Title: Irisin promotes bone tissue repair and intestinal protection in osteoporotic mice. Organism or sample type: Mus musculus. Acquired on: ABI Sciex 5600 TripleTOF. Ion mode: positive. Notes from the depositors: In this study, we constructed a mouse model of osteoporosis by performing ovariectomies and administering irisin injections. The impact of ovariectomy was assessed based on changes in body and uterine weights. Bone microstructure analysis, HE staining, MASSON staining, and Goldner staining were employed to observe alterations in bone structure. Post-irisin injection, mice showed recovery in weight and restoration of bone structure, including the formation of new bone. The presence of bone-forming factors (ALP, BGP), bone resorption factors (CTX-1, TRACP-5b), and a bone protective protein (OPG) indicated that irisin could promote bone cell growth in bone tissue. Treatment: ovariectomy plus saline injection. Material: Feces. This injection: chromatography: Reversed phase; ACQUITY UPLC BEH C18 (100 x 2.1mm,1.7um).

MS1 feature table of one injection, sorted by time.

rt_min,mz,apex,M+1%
7.03,343.788,1.1e6,-
7.03,99.014,1.0e6,-
7.04,383.279,6.1e6,25
7.04,405.261,4.7e6,24
7.04,472.363,2.8e6,24
7.04,227.128,2.1e6,-
7.04,356.279,2.0e6,-
7.04,428.337,1.1e6,28
7.04,271.154,8.6e5,-
7.04,399.769,7.7e5,56
7.04,361.235,7.6e5,-
7.06,465.261,1.2e6,29
7.07,233.130,6.9e5,-
7.09,406.748,2.2e6,-
7.09,419.243,1.1e6,24
7.09,86.952,9.6e5,-
7.09,253.216,8.8e5,-
7.10,410.762,1.5e6,-
7.10,223.988,1.2e6,-
7.14,496.339,1.1e6,31
7.15,423.263,6.5e5,-
7.22,398.762,3.0e6,-
7.24,459.347,3.3e6,29
7.25,399.264,1.4e6,-
7.27,361.222,2.4e6,18
7.27,383.204,1.2e6,22
7.27,99.014,1.0e6,-
7.27,112.520,7.2e5,-
7.28,424.777,8.5e5,-
7.28,430.748,8.2e5,-
7.29,149.023,6.0e6,10
7.29,464.314,6.8e5,-
7.31,279.159,5.6e6,-
7.31,205.086,1.1e6,-
7.31,214.217,6.3e5,-
7.35,326.197,6.7e5,-
7.36,280.163,9.3e5,-
7.37,99.014,9.4e5,-
7.37,181.159,7.1e5,-
7.38,209.125,1.2e6,22
7.38,338.269,7.4e5,-
7.41,301.252,2.7e6,28
7.41,283.242,7.7e5,-
7.48,359.294,5.7e6,27
7.48,177.164,1.5e6,-
7.48,341.284,7.3e5,-
7.49,441.336,4.6e6,31
7.49,423.326,1.0e6,38
7.49,306.279,6.6e5,-
7.50,99.014,7.4e5,-
7.54,478.293,1.5e6,-
7.57,399.326,1.5e6,32
7.59,455.316,1.2e6,33
7.61,265.253,2.0e6,22
7.61,211.140,9.9e5,24
7.61,396.220,7.2e5,-
7.62,84.285,2.7e6,-
7.62,480.345,6.0e5,-
7.63,99.014,8.8e5,-
7.65,112.520,8.4e5,-
7.72,90.066,7.9e5,-
7.72,99.014,7.9e5,-
7.74,87.400,9.4e5,-
7.75,324.290,3.5e6,23
7.75,84.285,2.9e6,-
7.75,87.063,7.1e5,-
7.77,353.269,8.7e5,24
7.80,112.520,7.8e5,-
7.87,99.014,8.6e5,-
7.89,299.258,2.1e6,19
7.92,87.400,9.3e5,-
7.92,112.520,9.0e5,-
7.93,84.285,3.1e6,-
7.99,441.373,3.5e6,33
7.99,423.362,1.7e6,36
8.01,262.120,1.1e6,24
8.01,273.097,6.3e5,-
8.02,425.215,5.8e6,23
8.02,329.160,2.8e6,18
8.02,448.290,1.5e6,-
8.02,502.337,1.3e6,35
8.02,441.188,9.6e5,23
8.03,84.285,3.1e6,-
8.03,361.222,1.3e6,21
8.03,87.400,1.1e6,-
8.04,340.285,1.0e6,-
8.06,90.507,2.4e6,-
8.14,99.014,7.8e5,-
8.20,439.321,4.4e6,32
8.20,457.331,1.6e6,31
8.21,177.164,1.3e6,-
8.23,99.014,8.8e5,-
8.26,98.014,8.6e5,-
8.30,89.730,6.5e5,-
8.34,439.357,9.5e5,32
8.38,112.520,9.6e5,-
8.41,84.509,1.2e6,-
8.47,355.284,1.7e6,27
8.47,263.237,1.0e6,-
8.47,99.014,7.4e5,-
8.49,90.178,6.1e5,-
8.50,84.509,1.2e6,-
8.50,87.511,6.3e5,-
8.51,112.520,9.2e5,-
8.55,835.603,2.8e6,-
8.55,772.584,1.5e6,-
8.55,87.063,1.0e6,-
8.55,744.589,6.3e5,-
8.58,813.683,1.4e6,59
8.58,89.618,1.3e6,-
8.58,757.557,1.1e6,-
8.58,90.178,6.5e5,-
8.59,734.569,2.8e6,-
8.59,84.509,1.2e6,-
8.59,89.730,6.9e5,-
8.61,112.520,8.7e5,-
8.62,99.014,7.3e5,-
8.67,789.618,2.0e6,-
8.67,120.026,8.5e5,-
8.68,100.109,7.4e5,-
8.69,112.520,7.3e5,-
8.73,184.074,1.3e6,-
8.74,773.588,7.1e5,-
8.76,834.599,5.6e6,-
8.76,89.730,6.5e5,-
8.77,100.116,8.0e5,-
8.80,794.604,7.5e5,-
8.80,811.669,6.1e5,-
8.81,87.400,1.4e6,-
8.81,84.621,6.0e5,-
8.82,256.263,9.1e5,-
8.87,99.014,6.7e5,-
8.96,84.285,3.8e6,-
8.96,86.952,2.3e6,-
8.96,756.554,2.3e6,-
8.96,84.397,1.7e6,-
8.96,90.066,1.5e6,-
8.96,87.400,1.4e6,-
8.96,84.509,1.3e6,-
8.96,87.176,9.4e5,-
8.96,112.520,7.7e5,-
8.96,90.178,7.4e5,-
8.96,87.511,7.1e5,-
8.96,89.730,6.7e5,-
8.96,84.621,6.5e5,-
8.97,732.554,1.4e6,48
9.04,99.014,6.7e5,-
9.09,100.109,1.0e6,-
9.11,87.511,6.3e5,-
9.11,84.621,6.2e5,-
9.11,89.730,6.1e5,-
9.12,832.584,4.0e6,-
9.12,813.617,1.9e6,41
9.12,735.572,1.3e6,-
9.14,809.587,4.0e6,-
9.14,796.584,6.8e5,-
9.14,790.621,5.9e5,-
9.15,836.611,1.4e6,46
9.15,768.589,7.8e5,-
9.15,87.511,6.3e5,-
9.16,833.587,2.2e6,-
9.23,90.507,1.6e6,-
9.25,84.509,1.3e6,-
9.27,99.014,6.7e5,-
9.40,112.520,7.1e5,-
9.47,112.520,8.6e5,-
9.50,84.509,9.3e5,-
9.50,99.014,7.2e5,-
9.55,111.092,4.3e6,-
9.56,84.285,2.5e6,-
9.56,780.551,2.2e6,-
9.56,407.756,8.8e5,-
9.56,101.109,7.7e5,-
9.57,90.507,3.2e6,-
9.60,100.109,1.3e6,-
9.60,99.014,8.6e5,-
9.60,114.017,7.8e5,-
9.60,101.109,7.0e5,-
9.62,156.991,1.5e6,-
9.62,100.116,1.2e6,-
9.62,141.983,9.4e5,-
9.63,111.522,3.5e6,-
9.63,100.510,1.7e6,-
9.63,383.367,1.2e6,32
9.63,84.509,9.1e5,-
9.64,184.986,3.8e6,-
9.64,420.764,1.0e6,51
9.64,398.340,7.0e5,-
9.65,111.519,8.5e5,-
9.66,139.988,2.4e6,-
9.66,113.017,2.3e6,-
9.67,99.513,4.0e6,-
9.67,131.533,1.7e6,-
9.67,84.509,9.0e5,-
9.69,186.981,1.6e6,-
9.69,781.555,1.1e6,-
9.69,407.249,1.0e6,-
9.69,828.551,7.4e5,60
9.69,419.250,6.9e5,39
9.69,158.986,6.5e5,-
